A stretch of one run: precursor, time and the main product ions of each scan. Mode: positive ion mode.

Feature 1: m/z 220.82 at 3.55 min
#Product m/z | height
202.9929 | 100
202.0011 | 71
175.0433 | 18
178.0687 | 17
193.1167 | 15
176.0504 | 15
191.9813 | 15
204.0907 | 14
177.0470 | 13
174.0754 | 12
179.0229 | 11
159.9674 | 11
160.9975 | 9
191.0234 | 8

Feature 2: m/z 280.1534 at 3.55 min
#Product m/z | height
262.1023 | 100
234.1418 | 32
263.0620 | 15
236.0891 | 14
220.1083 | 9
252.1139 | 8
218.1064 | 8
216.0747 | 7
244.1370 | 6
165.0304 | 5
180.0532 | 4
261.2200 | 4
194.0308 | 4
248.1433 | 4

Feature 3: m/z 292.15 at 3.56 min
#Product m/z | height
274.0625 | 100
275.1854 | 40
248.1250 | 23
246.0908 | 18
232.1116 | 11
230.1377 | 10
228.1432 | 8
247.0098 | 8
273.1068 | 6
218.0911 | 6
231.1270 | 6
264.2083 | 6
255.9931 | 5
204.0880 | 5

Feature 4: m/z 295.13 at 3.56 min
#Product m/z | height
277.0493 | 100
276.1985 | 18
249.1499 | 17
251.0411 | 12
278.1000 | 12
233.1886 | 11
250.0770 | 10
259.0739 | 8
234.1129 | 7
235.1345 | 6
267.0230 | 6
248.0576 | 4
231.1315 | 3
221.0708 | 3

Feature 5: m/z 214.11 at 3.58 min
#Product m/z | height
168.0115 | 100
196.0315 | 57
122.0186 | 17
153.9563 | 13
149.9192 | 11
186.0706 | 4
125.9564 | 3
157.9446 | 3
167.0283 | 2

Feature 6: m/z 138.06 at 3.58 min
#Product m/z | height
120.9817 | 100
119.9384 | 55
109.8839 | 47
95.9147 | 42
110.9680 | 16
96.8842 | 10
83.0777 | 7
81.9978 | 6
117.0356 | 6
94.9155 | 5
93.1213 | 4
109.0313 | 4
97.9727 | 3
69.0829 | 2

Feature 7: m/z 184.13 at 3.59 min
#Product m/z | height
166.0421 | 100
137.9612 | 88
141.9653 | 38
166.9973 | 16
156.0327 | 15
123.9746 | 11
139.8855 | 10
138.9846 | 7
110.0651 | 5
148.9604 | 5
142.8587 | 5
128.1069 | 4
151.9762 | 4
114.0850 | 4

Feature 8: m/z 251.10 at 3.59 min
#Product m/z | height
233.0733 | 100
232.0651 | 26
234.0086 | 15
206.9915 | 11
205.0419 | 11
206.0551 | 9
191.1503 | 7
223.0479 | 6
204.1589 | 4
218.9903 | 3
189.1166 | 3
190.0374 | 3
177.2039 | 3
215.2200 | 3

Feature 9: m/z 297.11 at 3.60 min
#Product m/z | height
279.0375 | 100
278.1107 | 45
253.1731 | 24
251.0392 | 16
280.0514 | 15
237.1082 | 10
252.0967 | 9
261.1056 | 9
250.0388 | 7
235.1117 | 6
236.0007 | 5
268.0713 | 5
234.0253 | 5
233.0738 | 5

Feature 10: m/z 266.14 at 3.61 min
#Product m/z | height
248.0448 | 100
164.0798 | 19
220.0014 | 16
249.0557 | 14
180.0338 | 13
206.0830 | 12
222.0410 | 12
177.9967 | 6
230.0845 | 6
204.0871 | 6
238.2121 | 4
136.0356 | 4
161.9701 | 4
192.1940 | 4

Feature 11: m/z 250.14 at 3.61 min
#Product m/z | height
232.0691 | 100
233.1092 | 22
206.0944 | 21
204.0905 | 17
190.0604 | 10
214.1190 | 7
222.2240 | 7
218.0057 | 7
205.0672 | 6
188.0760 | 6
176.0978 | 5
163.0320 | 5
163.9453 | 4
208.1752 | 3

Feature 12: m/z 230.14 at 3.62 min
#Product m/z | height
162.0232 | 100
212.0434 | 31
169.9909 | 12
183.9941 | 7
213.1142 | 5
156.0055 | 5
202.0279 | 4
194.0781 | 4
198.1013 | 3
186.0300 | 3

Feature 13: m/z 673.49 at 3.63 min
#Product m/z | height
655.0427 | 100
656.1189 | 42
636.9282 | 14
629.2250 | 12
630.2520 | 10
558.2767 | 8
627.8433 | 7
619.8463 | 7
613.2327 | 7
612.2594 | 6
611.3881 | 6
493.7719 | 6
663.5821 | 5
619.0175 | 5

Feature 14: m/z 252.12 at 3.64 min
#Product m/z | height
234.0925 | 100
233.1358 | 11
235.0512 | 7
206.0705 | 7
192.0779 | 6
220.0657 | 6
215.9485 | 5
208.0738 | 5
224.1293 | 4
164.0553 | 4
206.9816 | 3
166.0568 | 3
190.1097 | 2
193.0611 | 2

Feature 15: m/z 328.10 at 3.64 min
#Product m/z | height
310.0234 | 100
311.0509 | 16
282.0774 | 12
284.1954 | 11
291.9779 | 10
309.2049 | 9
266.1401 | 8
268.1981 | 6
264.0750 | 5
283.0796 | 4
293.0820 | 3
266.9798 | 3
300.1894 | 3
196.0836 | 3

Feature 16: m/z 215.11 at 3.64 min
#Product m/z | height
197.0129 | 100
169.0284 | 56
198.1121 | 23
196.1553 | 17
168.0860 | 12
187.0170 | 11
154.9891 | 11
173.1411 | 11
178.9698 | 9
182.9603 | 8
123.0829 | 8
154.0749 | 7
184.1751 | 6
144.9544 | 6

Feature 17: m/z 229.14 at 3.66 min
#Product m/z | height
211.0251 | 100
182.9801 | 17
201.1293 | 13
128.8569 | 11
211.9653 | 10
193.0132 | 8
115.9290 | 7
146.8996 | 7
220.0707 | 6
100.0331 | 6
186.9497 | 6
169.2045 | 6
197.0614 | 4
185.1659 | 4

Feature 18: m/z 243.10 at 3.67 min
#Product m/z | height
224.9794 | 100
197.0378 | 21
226.1052 | 18
215.1534 | 15
207.0980 | 13
126.9703 | 12
224.0364 | 12
199.1375 | 8
181.9682 | 8
183.1123 | 7
199.9498 | 7
169.1088 | 6
184.0722 | 6
201.1452 | 5

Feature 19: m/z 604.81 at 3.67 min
#Product m/z | height
586.0934 | 100
587.0422 | 89
561.1589 | 19
588.0690 | 15
569.0379 | 15
560.2531 | 13
542.2703 | 11
543.1661 | 10
544.2305 | 9
570.1952 | 7
558.1910 | 7
517.1798 | 7
551.0121 | 6
568.0722 | 6

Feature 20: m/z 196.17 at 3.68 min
#Product m/z | height
178.0205 | 100
83.8897 | 21
150.0076 | 13
178.9143 | 9
135.9622 | 9
168.0759 | 7
151.9689 | 5
154.0570 | 5
154.8086 | 3
161.1447 | 3
108.1109 | 3
139.9924 | 2
151.1753 | 2
164.0649 | 2

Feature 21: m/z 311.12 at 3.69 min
#Product m/z | height
293.0387 | 100
293.9567 | 22
267.0632 | 12
265.0442 | 11
275.0659 | 8
249.0031 | 6
246.9654 | 4
276.1983 | 4
251.0674 | 3
237.1583 | 3
283.0239 | 3
250.0063 | 3
266.1222 | 3
252.0135 | 3

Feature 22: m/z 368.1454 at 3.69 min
#Product m/z | height
350.0386 | 100
350.9824 | 21
349.0967 | 14
322.1043 | 12
332.0859 | 11
324.1200 | 8
323.1039 | 8
306.1289 | 6
304.1268 | 5
307.0350 | 5
308.1797 | 5
340.2509 | 5
333.0574 | 5
288.1356 | 4

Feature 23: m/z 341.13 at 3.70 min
#Product m/z | height
323.0534 | 100
324.0862 | 17
305.0742 | 13
295.1572 | 10
297.0561 | 9
322.0898 | 5
296.1259 | 5
279.0436 | 4
306.0944 | 4
281.1116 | 3
280.1896 | 3
276.9799 | 2
209.0878 | 2
298.1214 | 2

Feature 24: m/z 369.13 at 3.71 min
#Product m/z | height
351.0275 | 100
350.1286 | 25
352.0588 | 19
333.0413 | 15
323.0749 | 12
325.1597 | 8
309.0913 | 6
324.0385 | 6
334.0822 | 4
322.0626 | 4
307.0588 | 4
332.1218 | 3
308.0939 | 3
341.0728 | 3

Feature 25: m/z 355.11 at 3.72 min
#Product m/z | height
337.0054 | 100
337.9986 | 22
336.1534 | 16
309.0814 | 12
319.0792 | 10
311.1377 | 9
250.9938 | 7
293.0497 | 6
295.0713 | 5
111.0408 | 4
310.1582 | 4
308.1614 | 4
291.1419 | 3
294.1699 | 3

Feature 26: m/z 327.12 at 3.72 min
#Product m/z | height
309.0903 | 100
310.0838 | 18
291.0517 | 15
280.9713 | 14
327.1154 | 11
283.0789 | 10
265.0693 | 8
308.3125 | 6
267.1213 | 6
194.9777 | 5
299.0084 | 5
270.2558 | 3
266.0178 | 3
292.0299 | 3

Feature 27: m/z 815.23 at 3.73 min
#Product m/z | height
797.0621 | 100
815.2358 | 68
779.1265 | 34
369.1397 | 30
797.7082 | 22
762.1187 | 21
805.9069 | 20
640.2548 | 19
620.3265 | 19
765.4154 | 18
353.2275 | 18
664.3018 | 18
522.5364 | 17
525.3982 | 16

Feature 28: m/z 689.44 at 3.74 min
#Product m/z | height
671.1961 | 100
672.0136 | 34
652.9810 | 25
646.2120 | 16
645.0331 | 16
635.1913 | 12
601.6883 | 10
465.2296 | 9
627.2611 | 9
463.4449 | 8
625.1354 | 7
610.4291 | 7
586.8172 | 7
564.4805 | 7

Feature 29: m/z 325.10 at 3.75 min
#Product m/z | height
307.0878 | 100
268.1404 | 84
269.0938 | 32
308.0849 | 15
279.0838 | 13
281.1655 | 11
289.0112 | 8
263.0823 | 7
297.2765 | 6
265.2385 | 5
261.1476 | 4
251.0040 | 3
280.1429 | 3
290.0063 | 3

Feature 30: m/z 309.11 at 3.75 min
#Product m/z | height
291.1113 | 100
290.1888 | 25
292.1542 | 13
265.0959 | 13
263.0963 | 11
247.1308 | 8
264.0304 | 8
279.0676 | 7
262.1299 | 6
273.1205 | 6
196.0175 | 4
266.1862 | 4
248.1035 | 4
249.1770 | 3

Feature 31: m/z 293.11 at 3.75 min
#Product m/z | height
275.0783 | 100
274.2010 | 22
276.1123 | 21
249.0997 | 20
247.0506 | 15
265.1035 | 8
248.0854 | 7
231.0302 | 6
257.0304 | 5
230.0818 | 4
232.1817 | 4
233.1260 | 4
246.1292 | 4
234.1409 | 4

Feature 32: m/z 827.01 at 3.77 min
#Product m/z | height
809.0999 | 100
808.1863 | 36
763.3555 | 34
782.1016 | 34
352.1946 | 28
817.2838 | 28
723.0743 | 22
728.8327 | 22
818.2180 | 20
669.0151 | 20
772.0467 | 19
745.8752 | 19
778.4620 | 18
443.1272 | 17

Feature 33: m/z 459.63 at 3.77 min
#Product m/z | height
441.0711 | 100
442.1197 | 58
423.0169 | 18
415.1911 | 16
424.0639 | 13
442.9930 | 8
413.9404 | 6
413.0531 | 6
397.2474 | 6
416.0640 | 6
428.1895 | 5
405.0929 | 5
406.0883 | 4
400.1512 | 4

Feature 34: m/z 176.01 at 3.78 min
#Product m/z | height
157.9676 | 100
130.1046 | 43
148.1001 | 32
144.0831 | 11
132.9517 | 10
146.9190 | 9
153.1533 | 6
140.0747 | 5
167.9219 | 4
167.2108 | 4
115.8792 | 4
134.0241 | 4
158.9579 | 3
149.0316 | 3

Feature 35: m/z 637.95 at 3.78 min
#Product m/z | height
620.1428 | 100
619.2181 | 81
602.0233 | 31
593.2737 | 30
601.2524 | 17
621.2059 | 14
592.2235 | 12
594.3008 | 10
606.9105 | 10
584.2267 | 9
602.9185 | 9
558.3449 | 9
556.1172 | 7
628.5828 | 6

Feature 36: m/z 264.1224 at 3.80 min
#Product m/z | height
246.1269 | 100
264.1242 | 38
218.0901 | 16
220.1299 | 11
247.0334 | 10
235.9878 | 8
204.0400 | 4
202.1605 | 4
206.1203 | 4
160.1951 | 4
178.1765 | 4
222.1354 | 3
219.1747 | 3
192.0602 | 3

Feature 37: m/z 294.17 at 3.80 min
#Product m/z | height
276.1126 | 100
234.0853 | 34
277.0214 | 21
250.0979 | 20
248.1704 | 14
275.1975 | 9
249.0498 | 8
208.1852 | 7
258.1462 | 7
232.0826 | 6
258.9921 | 5
230.1422 | 5
233.0764 | 4
220.0751 | 4

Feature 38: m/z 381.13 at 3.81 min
#Product m/z | height
363.0633 | 100
363.9928 | 21
345.0759 | 17
335.1664 | 16
337.2177 | 16
336.0959 | 8
319.0173 | 7
321.1861 | 5
291.1006 | 5
320.2404 | 5
301.2031 | 5
346.0800 | 5
316.9520 | 4
352.9949 | 3

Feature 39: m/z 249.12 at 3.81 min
#Product m/z | height
231.0483 | 100
203.0472 | 32
231.9397 | 26
230.1141 | 17
220.9792 | 14
205.1661 | 11
204.1386 | 10
188.9743 | 7
190.0818 | 7
219.1534 | 6
217.0467 | 6
207.2075 | 6
206.2215 | 5
187.0905 | 4

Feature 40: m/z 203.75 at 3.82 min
#Product m/z | height
186.0005 | 100
176.0010 | 28
184.9937 | 26
158.0056 | 21
126.0366 | 19
174.9807 | 17
162.0770 | 17
167.9896 | 14
161.0697 | 13
142.9833 | 11
187.1387 | 10
160.0161 | 8
157.0963 | 7
140.0846 | 7

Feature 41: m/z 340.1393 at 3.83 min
#Product m/z | height
322.0964 | 100
323.1036 | 22
294.0418 | 14
321.2297 | 12
304.0257 | 11
296.1169 | 10
295.0549 | 9
280.1922 | 6
276.0998 | 6
278.1593 | 6
293.1129 | 4
250.1335 | 4
312.2154 | 3
266.1562 | 3

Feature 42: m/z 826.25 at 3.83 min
#Product m/z | height
808.3183 | 100
809.4005 | 31
807.7489 | 28
374.2809 | 26
782.2036 | 25
398.7379 | 24
632.0856 | 21
790.8645 | 17
790.1622 | 16
710.4355 | 15
357.1487 | 13
711.1485 | 12
352.4233 | 12
520.4283 | 10

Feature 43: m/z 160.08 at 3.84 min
#Product m/z | height
141.9407 | 100
100.0823 | 12
131.9674 | 11
114.0780 | 10
118.0167 | 8
127.9193 | 6
117.0065 | 5
87.9044 | 5
110.0032 | 4
115.9755 | 4
119.0037 | 3
102.0260 | 3
124.0640 | 3

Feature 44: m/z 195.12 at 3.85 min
#Product m/z | height
88.8639 | 100
132.9619 | 98
177.0185 | 87
150.9685 | 26
106.9489 | 11
167.0154 | 9
137.9938 | 9
178.0699 | 8
152.9856 | 7
138.9562 | 4
134.9706 | 4
149.0729 | 3
152.0419 | 3
163.0940 | 3

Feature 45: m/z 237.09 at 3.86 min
#Product m/z | height
219.0622 | 100
164.0207 | 52
191.0838 | 24
119.9100 | 21
175.0837 | 16
220.0228 | 14
209.2050 | 13
193.0495 | 12
192.0149 | 7
177.1334 | 4
193.9533 | 4
151.0641 | 4
161.0654 | 3
134.0605 | 3

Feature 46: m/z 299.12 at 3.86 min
#Product m/z | height
281.0106 | 100
280.1874 | 31
282.0101 | 17
253.0997 | 14
255.1632 | 13
263.0641 | 9
254.1085 | 8
238.0983 | 8
237.1478 | 7
239.0857 | 6
271.1443 | 6
267.1618 | 4
264.2182 | 3
235.0859 | 3

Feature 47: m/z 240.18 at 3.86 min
#Product m/z | height
195.0314 | 100
222.0867 | 34
194.0185 | 5
223.0308 | 4
180.0390 | 4
212.1746 | 4
196.0663 | 3

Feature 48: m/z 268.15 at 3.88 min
#Product m/z | height
250.0489 | 100
222.0692 | 14
224.1296 | 10
251.0622 | 10
194.0781 | 9
232.1900 | 8
206.0264 | 5
208.0493 | 5
240.1352 | 5
222.9991 | 4
204.1745 | 3
164.1238 | 3
196.0887 | 3
233.1337 | 3

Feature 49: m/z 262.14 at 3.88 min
#Product m/z | height
244.0244 | 100
262.1428 | 62
218.1413 | 43
216.1249 | 41
244.9925 | 25
202.0177 | 22
234.1047 | 16
247.0157 | 15
202.9880 | 10
217.1795 | 9
226.1818 | 8
192.1621 | 7
200.0474 | 7
220.0646 | 7

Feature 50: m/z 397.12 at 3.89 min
#Product m/z | height
379.1594 | 100
351.0424 | 15
380.0762 | 14
361.1559 | 13
353.0398 | 9
332.9593 | 6
335.1279 | 5
337.1160 | 4
352.1846 | 4
325.2568 | 3
361.9844 | 3
369.2913 | 2

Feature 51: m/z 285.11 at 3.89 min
#Product m/z | height
267.0845 | 100
267.9737 | 19
239.0636 | 18
266.0685 | 16
241.0223 | 16
224.1640 | 15
240.1193 | 9
186.1076 | 9
249.1344 | 6
226.1057 | 6
223.0618 | 6
225.0153 | 5
257.1931 | 5
242.9882 | 5

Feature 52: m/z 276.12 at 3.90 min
#Product m/z | height
258.0837 | 100
259.0052 | 23
232.0184 | 20
230.0140 | 13
240.1207 | 11
216.0966 | 7
214.1109 | 7
212.1894 | 6
248.1554 | 6
231.1311 | 6
217.9419 | 5
240.9693 | 5
176.1964 | 5
220.0450 | 4

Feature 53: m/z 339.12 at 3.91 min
#Product m/z | height
321.0898 | 100
322.1106 | 15
295.0630 | 14
293.0388 | 12
303.0965 | 9
320.1337 | 8
276.9934 | 7
294.2463 | 6
274.9854 | 4
278.9070 | 3
307.1209 | 3
280.1847 | 3
278.0878 | 3
292.2715 | 3

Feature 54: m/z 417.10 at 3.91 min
#Product m/z | height
399.0228 | 100
398.1930 | 27
400.0642 | 21
371.0184 | 19
381.0332 | 15
373.1465 | 13
353.2333 | 8
372.0240 | 8
355.0428 | 7
356.2207 | 6
357.1203 | 6
382.1612 | 5
374.1502 | 3
314.1663 | 3

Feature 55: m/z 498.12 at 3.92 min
#Product m/z | height
480.1418 | 100
480.9890 | 20
454.1517 | 11
436.1505 | 11
462.2186 | 10
462.9343 | 8
453.2330 | 7
479.2148 | 4
417.9813 | 4
437.9650 | 3
451.9238 | 3
470.0758 | 3
444.2330 | 3
452.4283 | 2

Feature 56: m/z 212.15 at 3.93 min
#Product m/z | height
193.9933 | 100
195.0237 | 49
166.1061 | 9
176.1660 | 6
184.1860 | 6
170.0718 | 6
151.9703 | 6
185.0185 | 4
126.0199 | 4
149.9983 | 4
169.1568 | 3
168.1484 | 3
182.2030 | 3
151.0962 | 3

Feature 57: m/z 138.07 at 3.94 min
#Product m/z | height
95.9693 | 100
109.9468 | 89
120.0174 | 88
120.8865 | 62
111.0488 | 52
123.1070 | 18
82.0541 | 17
96.9380 | 12
95.0970 | 10
71.9425 | 7
117.0934 | 7
84.0461 | 6
69.9829 | 6
93.9103 | 4

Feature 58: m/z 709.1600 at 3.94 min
#Product m/z | height
690.9795 | 100
673.1814 | 20
690.0881 | 15
691.9802 | 14
592.1464 | 12
395.8029 | 12
662.8617 | 12
559.0541 | 12
665.2238 | 11
663.9549 | 11
547.1458 | 10
673.9188 | 9
370.9597 | 9
645.9658 | 8

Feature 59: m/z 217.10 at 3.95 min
#Product m/z | height
199.0515 | 100
188.9564 | 45
173.0744 | 38
170.9465 | 30
174.9851 | 27
197.9980 | 23
199.9476 | 19
172.1078 | 14
174.1843 | 11
202.1576 | 10
158.0036 | 10
154.9578 | 9
129.0479 | 8
161.0252 | 8

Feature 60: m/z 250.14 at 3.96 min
#Product m/z | height
232.0929 | 100
201.0470 | 27
204.0088 | 11
233.0402 | 8
206.0297 | 8
189.0648 | 6
169.0103 | 6
222.0611 | 4
215.0324 | 3
190.1505 | 3
176.1819 | 3
203.1879 | 3
205.1420 | 2
191.1244 | 2

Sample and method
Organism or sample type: Ircinia campana
Acquired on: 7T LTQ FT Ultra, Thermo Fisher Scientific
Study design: Dissolved organic matter in reef seawater was profiled to test how sponge metabolism changes its composition. Seawater entering (inhalant) and exiting (exhalent) two Caribbean sponge species was compared with off reef seawater.
Sample: material: seawater dissolved organic matter extract; method: reverse phase LC, positive ESI, FT-ICR; treatment: inhalant reef water; setting: near-shore hard bottom reef
Project: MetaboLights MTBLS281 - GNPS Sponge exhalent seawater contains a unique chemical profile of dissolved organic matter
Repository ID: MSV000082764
